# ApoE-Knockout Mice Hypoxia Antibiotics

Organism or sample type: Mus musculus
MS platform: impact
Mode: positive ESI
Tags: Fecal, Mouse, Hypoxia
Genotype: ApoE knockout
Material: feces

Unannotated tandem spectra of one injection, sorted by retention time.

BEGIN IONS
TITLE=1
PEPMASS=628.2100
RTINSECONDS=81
325.1359 17
324.1388 100
307.1112 65
279.1195 17
274.0916 18
261.0993 31
191.0859 25
189.0668 21
175.0874 32
174.0593 40
167.0331 21
160.0434 21
151.0868 19
106.0656 38
END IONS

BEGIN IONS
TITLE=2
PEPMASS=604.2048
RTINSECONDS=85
368.1316 19
325.1384 14
324.1375 100
307.1092 60
279.1171 23
278.1341 22
261.1031 17
192.0661 14
189.0690 24
175.0868 24
174.0588 27
160.0428 35
147.0937 18
106.0649 33
END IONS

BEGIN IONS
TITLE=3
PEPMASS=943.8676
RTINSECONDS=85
940.4031 23
939.4012 20
737.3116 21
469.1812 20
324.1389 36
292.1026 32
274.0908 100
204.0883 37
203.1049 23
196.0656 19
186.0776 16
168.0659 17
167.0389 17
138.0563 21
END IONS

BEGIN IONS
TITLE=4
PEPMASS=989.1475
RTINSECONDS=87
369.1319 10
368.1278 43
325.1398 18
324.1373 100
308.1126 11
307.1108 48
279.1149 18
192.0668 12
191.0836 17
175.0859 19
174.0592 18
160.0450 15
147.0922 13
134.0579 10
END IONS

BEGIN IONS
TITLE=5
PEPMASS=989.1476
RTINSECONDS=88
368.1267 27
325.1396 23
324.1370 100
308.1139 10
307.1112 49
279.1162 13
261.1080 8
209.0927 8
191.0848 10
189.0665 10
175.0870 19
174.0579 18
160.0418 13
106.0665 7
END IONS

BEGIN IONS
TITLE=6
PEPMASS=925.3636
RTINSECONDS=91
534.2753 37
495.1873 15
368.1250 16
325.1399 15
324.1388 100
307.1101 42
306.1654 14
292.0996 19
274.0917 33
204.0868 32
191.0854 18
174.0569 14
160.0434 18
106.0658 20
END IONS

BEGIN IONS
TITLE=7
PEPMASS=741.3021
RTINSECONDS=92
534.2735 34
306.1651 15
292.1045 23
275.0948 17
274.0925 100
256.0812 12
204.0863 22
197.0451 27
189.0884 18
186.0752 12
179.0347 18
167.0341 25
126.0563 11
121.0277 11
END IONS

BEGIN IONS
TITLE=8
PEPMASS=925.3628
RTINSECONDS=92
657.2350 21
534.2745 68
495.1789 23
368.1257 36
325.1410 28
324.1385 100
307.1103 53
306.1660 19
292.1045 50
279.1192 23
274.0916 42
204.0865 31
151.0873 20
106.0635 19
END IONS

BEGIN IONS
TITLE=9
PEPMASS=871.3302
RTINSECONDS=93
574.2535 16
573.2526 16
368.1270 22
324.1364 41
307.1099 28
292.1001 23
274.0931 100
215.1408 15
204.0867 51
186.0779 23
175.0868 17
144.0656 16
138.0559 26
126.0558 17
END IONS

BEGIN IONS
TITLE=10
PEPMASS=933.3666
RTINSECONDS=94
876.3965 50
660.2821 43
642.2681 18
366.1405 28
324.1367 27
316.1031 50
292.1029 36
275.0959 23
274.0933 100
215.0596 19
204.0855 35
197.0451 28
186.0751 30
138.0584 21
END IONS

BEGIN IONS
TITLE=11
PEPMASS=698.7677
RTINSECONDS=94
449.2038 25
316.1303 23
292.1030 30
275.0958 21
274.0915 100
256.0807 25
247.1102 21
232.0878 22
204.0871 30
197.0440 52
196.0609 21
167.0325 62
126.0563 24
121.0283 30
END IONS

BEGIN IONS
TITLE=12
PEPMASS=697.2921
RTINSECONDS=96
449.2010 16
446.2589 20
428.2470 18
316.1323 17
292.1024 45
275.0933 30
274.0906 100
256.0821 18
247.1091 28
204.0862 30
197.0445 31
186.0770 18
167.0341 25
126.0551 20
END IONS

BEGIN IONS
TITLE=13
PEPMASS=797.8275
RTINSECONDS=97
606.3151 16
605.3127 29
516.2664 16
498.2552 17
417.1977 17
399.1873 24
316.1017 41
275.0952 17
274.0926 100
256.0835 16
229.1182 22
204.0878 18
197.0439 29
179.0337 27
END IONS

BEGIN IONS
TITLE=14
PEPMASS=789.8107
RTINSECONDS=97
632.2971 11
631.2916 38
431.2114 19
345.1840 19
344.1809 64
292.1012 30
274.0917 100
256.0846 10
232.0807 12
227.1020 33
204.0859 16
197.0446 17
196.0598 10
167.0335 20
END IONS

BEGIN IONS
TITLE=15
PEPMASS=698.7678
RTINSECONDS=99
446.2601 19
316.1335 26
292.1016 37
275.0954 26
274.0919 100
232.0835 18
215.0538 16
204.0878 33
197.0437 38
186.0766 16
179.0344 17
167.0338 43
126.0546 22
121.0280 23
END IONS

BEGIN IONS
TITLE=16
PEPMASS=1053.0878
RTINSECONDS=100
495.1825 8
366.1371 10
292.1034 41
276.0993 5
275.0944 13
274.0923 100
256.0806 9
215.0570 6
204.0869 28
197.0436 12
186.0768 15
179.0333 6
167.0336 12
126.0540 6
END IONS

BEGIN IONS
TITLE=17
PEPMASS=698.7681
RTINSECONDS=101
449.2061 24
446.2599 12
316.1329 21
292.1019 25
274.0916 100
247.1105 25
214.0714 14
204.0865 23
197.0446 27
186.0766 18
179.0343 16
167.0343 36
126.0553 19
121.0285 14
END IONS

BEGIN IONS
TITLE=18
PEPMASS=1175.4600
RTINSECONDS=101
369.1328 18
368.1260 39
366.1399 31
325.1417 24
324.1375 90
307.1104 27
292.0997 78
274.0919 100
205.0912 22
204.0848 89
186.0768 32
175.0886 19
168.0671 25
138.0544 20
END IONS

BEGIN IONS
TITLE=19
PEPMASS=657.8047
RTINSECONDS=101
444.2453 42
331.1597 28
325.1864 30
274.0916 67
256.0785 31
230.1143 27
215.1395 100
212.1019 43
204.0877 44
197.0453 33
186.0749 33
185.0942 29
167.0342 39
101.0701 27
END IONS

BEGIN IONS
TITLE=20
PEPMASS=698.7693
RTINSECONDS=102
449.2045 16
316.1311 25
292.1024 30
275.0951 13
274.0922 100
256.0808 15
247.1111 20
204.0869 26
197.0442 31
186.0771 17
179.0340 17
167.0342 31
126.0546 13
121.0281 20
END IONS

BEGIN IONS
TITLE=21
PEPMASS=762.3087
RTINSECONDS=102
534.2758 41
498.2562 21
399.1850 26
316.1022 62
292.1027 24
275.0926 19
274.0921 100
229.1181 22
204.0871 20
201.1229 30
197.0442 28
186.0755 21
179.0339 65
167.0322 23
END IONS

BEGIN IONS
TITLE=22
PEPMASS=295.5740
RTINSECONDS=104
293.0577 23
214.0767 20
201.0665 47
173.0698 24
160.0435 100
151.9831 29
146.0613 40
145.0775 34
142.0343 20
122.0281 27
120.0112 40
118.0653 44
114.0371 94
106.0643 49
END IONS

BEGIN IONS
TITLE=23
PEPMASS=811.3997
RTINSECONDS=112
751.4328 21
292.1026 27
275.0958 13
274.0921 100
256.0797 13
215.1383 28
211.1450 14
204.0868 58
197.0445 19
186.0762 36
167.0342 25
144.0655 19
138.0553 17
126.0548 28
END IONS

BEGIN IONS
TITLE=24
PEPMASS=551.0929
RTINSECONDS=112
334.0925 21
333.0897 91
312.0998 71
295.0739 29
278.0491 27
277.0638 27
267.0798 32
259.0710 39
249.0693 29
201.0656 43
191.0813 72
160.0425 70
146.0602 26
106.0645 100
END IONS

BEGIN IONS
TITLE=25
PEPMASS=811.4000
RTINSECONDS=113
751.4353 25
292.1022 30
275.0958 14
274.0918 100
256.0814 14
215.1390 27
211.1432 11
204.0867 51
197.0448 23
186.0766 39
167.0339 25
144.0645 14
138.0547 13
126.0544 22
END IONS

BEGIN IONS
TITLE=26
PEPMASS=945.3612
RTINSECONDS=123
498.2866 6
481.2798 2
480.2765 9
478.2616 2
463.2701 6
462.2665 21
352.1147 3
351.1190 8
350.1166 44
337.2525 4
191.0815 12
162.0392 3
161.0453 6
160.0431 100
END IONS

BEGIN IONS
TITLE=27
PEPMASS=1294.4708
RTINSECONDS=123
866.4091 5
865.4097 16
516.2984 6
499.2932 9
498.2862 30
482.2778 5
481.2790 11
480.2745 31
463.2724 14
462.2648 49
351.1190 18
350.1161 90
191.0828 13
160.0422 100
END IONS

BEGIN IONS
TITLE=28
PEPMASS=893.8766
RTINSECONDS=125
516.2965 5
499.2914 8
498.2869 26
482.2770 4
481.2784 14
480.2755 50
464.2680 10
463.2697 37
462.2660 100
338.2548 8
337.2532 30
319.2405 4
301.1181 4
208.0637 4
END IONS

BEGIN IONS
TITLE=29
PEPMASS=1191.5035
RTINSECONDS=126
1032.5969 6
1031.5852 8
1014.5718 8
1013.5618 9
516.2997 11
499.2916 19
498.2875 65
482.2772 9
481.2811 31
480.2758 95
464.2688 13
463.2709 36
462.2659 100
337.2511 21
END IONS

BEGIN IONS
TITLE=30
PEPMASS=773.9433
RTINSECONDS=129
498.2870 12
482.2763 9
481.2800 33
480.2764 100
463.2683 17
462.2660 52
356.2661 7
355.2626 19
338.2543 8
337.2521 27
319.2410 8
208.0647 6
161.1332 5
126.0215 58
END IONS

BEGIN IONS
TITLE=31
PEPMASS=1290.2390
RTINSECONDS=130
1033.5815 5
1032.5907 11
1031.5862 17
516.2950 5
499.2900 9
498.2876 21
482.2785 10
481.2805 25
480.2764 100
463.2713 13
462.2657 27
355.2591 4
337.2519 5
126.0219 10
END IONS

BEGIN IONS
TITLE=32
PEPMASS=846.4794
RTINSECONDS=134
516.2972 4
499.2860 3
498.2878 13
481.2798 8
480.2760 27
464.2658 7
463.2690 29
462.2664 100
338.2554 7
337.2528 31
331.1899 6
319.2407 5
267.1732 11
126.0218 4
END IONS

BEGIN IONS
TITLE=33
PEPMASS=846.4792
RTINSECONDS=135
498.2867 12
481.2787 7
480.2730 27
464.2698 9
463.2694 27
462.2659 100
338.2551 7
337.2508 33
331.1898 6
319.2405 8
267.1728 9
227.1420 7
208.0663 6
126.0220 5
END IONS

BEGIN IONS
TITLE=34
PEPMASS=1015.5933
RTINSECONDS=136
516.2925 8
499.2896 10
498.2875 28
482.2748 8
481.2781 16
480.2764 45
478.2589 5
465.2744 9
464.2700 12
463.2703 40
462.2659 100
338.2529 9
337.2513 27
126.0210 6
END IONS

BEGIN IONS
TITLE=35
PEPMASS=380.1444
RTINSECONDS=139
333.0874 21
213.0656 39
202.1236 23
201.0654 56
185.0710 16
175.0863 28
173.0710 21
169.1045 19
164.0691 16
160.0425 100
146.0602 17
120.0817 17
114.0370 72
106.0655 75
END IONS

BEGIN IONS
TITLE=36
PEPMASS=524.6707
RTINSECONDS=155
333.0902 40
287.0826 10
259.0718 30
217.0628 10
213.0645 12
208.1058 9
201.0647 26
191.0818 11
173.0706 15
165.0909 13
163.0871 11
160.0430 100
114.0365 31
106.0649 41
END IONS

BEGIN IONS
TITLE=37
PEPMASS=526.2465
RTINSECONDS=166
276.1232 12
263.1316 8
235.0993 14
219.1011 7
208.0701 7
205.1162 6
198.0834 12
197.0813 100
181.0843 8
169.0855 13
151.0763 6
126.0215 8
123.1143 6
114.0357 6
END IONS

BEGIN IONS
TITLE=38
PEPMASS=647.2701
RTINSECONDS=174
647.2693 20
515.2293 7
444.1754 11
443.1821 8
441.1664 19
327.1341 9
301.1230 7
300.1444 22
299.1388 100
286.1310 6
283.1488 6
271.1458 6
255.1086 10
205.0955 14
END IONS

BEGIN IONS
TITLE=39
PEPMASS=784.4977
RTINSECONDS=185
438.1977 5
371.2965 27
370.2957 100
315.1949 3
311.2220 12
209.1924 3
191.1792 3
185.0737 3
184.0742 24
184.0350 3
155.0886 2
120.0935 2
114.0564 3
85.0272 9
END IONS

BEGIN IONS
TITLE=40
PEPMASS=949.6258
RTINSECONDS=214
498.3449 5
497.3426 27
496.3391 100
478.3289 7
184.0736 38
104.1066 16
END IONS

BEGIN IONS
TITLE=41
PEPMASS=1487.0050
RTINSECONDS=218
993.6779 8
992.6746 27
991.6707 45
599.4378 3
498.3451 5
497.3431 26
496.3396 100
478.3283 3
184.0737 11
104.1069 8
END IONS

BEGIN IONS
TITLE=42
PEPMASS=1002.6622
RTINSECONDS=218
992.6756 9
991.6673 13
519.3249 19
518.3210 71
510.3561 4
508.3409 4
498.3433 6
497.3428 25
496.3390 100
478.3275 6
460.2509 9
459.2476 23
184.0739 31
104.1069 40
END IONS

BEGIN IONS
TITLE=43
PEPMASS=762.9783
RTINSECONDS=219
762.9761 21
518.3223 38
516.3154 11
515.8101 16
515.3108 36
496.3390 14
485.7760 12
478.3270 14
460.2508 11
459.2489 46
313.2736 10
240.0979 9
184.0745 30
104.1067 100
END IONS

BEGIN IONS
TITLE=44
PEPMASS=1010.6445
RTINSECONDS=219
1010.6484 4
762.9791 3
519.3253 17
518.3206 100
515.3145 2
510.3547 3
496.3404 6
460.2495 7
459.2466 40
184.0748 3
146.9853 2
104.1066 50
END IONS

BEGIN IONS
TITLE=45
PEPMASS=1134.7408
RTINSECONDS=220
518.3199 4
498.3468 5
497.3423 26
496.3389 100
478.3288 5
184.0729 24
104.1070 13
END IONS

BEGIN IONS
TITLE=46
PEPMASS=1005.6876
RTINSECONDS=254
526.3735 8
526.2856 7
525.3720 28
524.3693 98
507.3494 4
506.3564 8
482.3208 8
464.3237 3
342.3070 3
341.3048 10
258.1087 3
185.0784 6
184.0734 100
104.1065 8
END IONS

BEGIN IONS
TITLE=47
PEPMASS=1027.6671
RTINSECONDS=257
647.3026 11
548.3636 16
548.3306 7
547.3504 37
546.3504 100
524.3654 15
518.3329 8
488.2828 22
487.2858 35
423.0568 8
271.0965 7
184.0741 15
105.1076 12
104.1084 38
END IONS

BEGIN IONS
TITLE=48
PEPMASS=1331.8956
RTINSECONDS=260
1071.7317 9
1070.7197 16
1070.6362 5
1069.7155 28
548.3606 6
547.3567 29
546.3536 100
538.3865 5
525.3755 4
524.3684 10
488.2820 5
487.2770 21
184.0734 7
104.1066 39
END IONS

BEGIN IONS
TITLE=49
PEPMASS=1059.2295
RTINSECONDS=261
1048.7394 13
1047.7312 17
548.3454 7
547.3546 29
546.3531 54
538.3801 8
525.3763 36
524.3689 100
488.2803 13
487.2782 28
184.0733 28
105.1103 12
104.1071 44
86.0996 7
END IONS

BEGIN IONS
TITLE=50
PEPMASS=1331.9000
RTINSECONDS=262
1071.7190 9
1070.7202 19
1069.7139 32
1067.2155 5
627.4726 5
549.3640 4
547.3563 30
546.3537 100
538.3843 5
524.3716 14
488.2802 9
487.2817 32
184.0742 10
104.1066 34
END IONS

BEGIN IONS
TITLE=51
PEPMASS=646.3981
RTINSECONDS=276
646.3987 8
628.3875 3
627.3848 3
471.3714 7
470.3669 36
469.3648 100
468.3542 4
199.0213 11
167.0973 3
165.0914 3
END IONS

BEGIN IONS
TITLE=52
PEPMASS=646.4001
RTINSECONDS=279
646.3973 7
627.3828 3
471.3719 7
470.3681 35
469.3650 100
468.3544 2
217.0313 3
200.0235 2
199.0216 16
181.0102 3
166.0961 2
165.0883 4
163.0002 3
END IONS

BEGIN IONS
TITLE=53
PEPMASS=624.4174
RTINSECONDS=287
622.0291 100
558.0156 5
540.0060 13
477.9896 7
475.9936 3
455.9865 4
415.9733 3
413.9766 2
393.9698 5
351.9616 2
331.9528 2
166.0936 6
165.0913 44
END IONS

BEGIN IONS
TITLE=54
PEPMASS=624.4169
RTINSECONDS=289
622.0280 100
558.0159 6
541.0070 3
540.0056 13
477.9901 6
475.9913 5
455.9867 4
415.9738 3
413.9756 2
393.9702 4
351.9575 2
331.9526 2
166.0945 3
165.0913 42
END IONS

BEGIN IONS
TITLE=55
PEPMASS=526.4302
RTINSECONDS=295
524.3735 9
507.3746 8
506.3545 11
341.3100 31
287.2422 9
259.9124 9
186.0544 10
185.0794 14
184.0718 100
183.1258 8
133.0868 8
110.0598 10
104.1044 19
86.0972 10
END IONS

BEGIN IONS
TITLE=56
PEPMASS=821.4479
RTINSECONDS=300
787.4247 16
786.4324 55
785.4266 100
593.2448 10
583.2413 9
582.2360 19
581.2384 57
580.2272 58
567.2393 12
521.2150 14
298.1341 10
297.1233 49
295.1110 11
184.0748 14
END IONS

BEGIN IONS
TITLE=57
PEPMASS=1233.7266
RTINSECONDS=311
544.4894 21
527.4855 8
368.1489 10
367.1476 27
366.1382 100
278.0822 8
204.0871 49
186.0770 68
184.0719 10
168.0679 16
144.0661 11
126.0566 11
104.1014 9
84.0366 9
END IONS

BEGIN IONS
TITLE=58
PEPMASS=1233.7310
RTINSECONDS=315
781.5555 5
544.4771 9
528.1802 5
368.1404 5
367.1464 23
366.1393 100
205.0908 10
204.0873 77
186.0760 41
184.0761 5
168.0641 12
144.0665 7
138.0556 8
127.0281 4
END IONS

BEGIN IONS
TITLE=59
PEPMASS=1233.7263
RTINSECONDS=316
545.4963 4
544.4874 10
368.1511 7
367.1419 20
366.1395 100
206.0872 4
204.0874 54
187.0795 8
186.0751 29
184.0709 4
168.0661 6
144.0695 5
138.0560 6
126.0541 12
END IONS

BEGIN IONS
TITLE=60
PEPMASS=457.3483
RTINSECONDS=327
457.3483 100
298.2677 7
207.1750 5
197.1553 5
183.1151 5
179.0686 5
177.0904 7
176.1282 5
149.1283 5
144.1057 6
134.9820 5
109.0980 7
85.0278 8
66.9791 6
END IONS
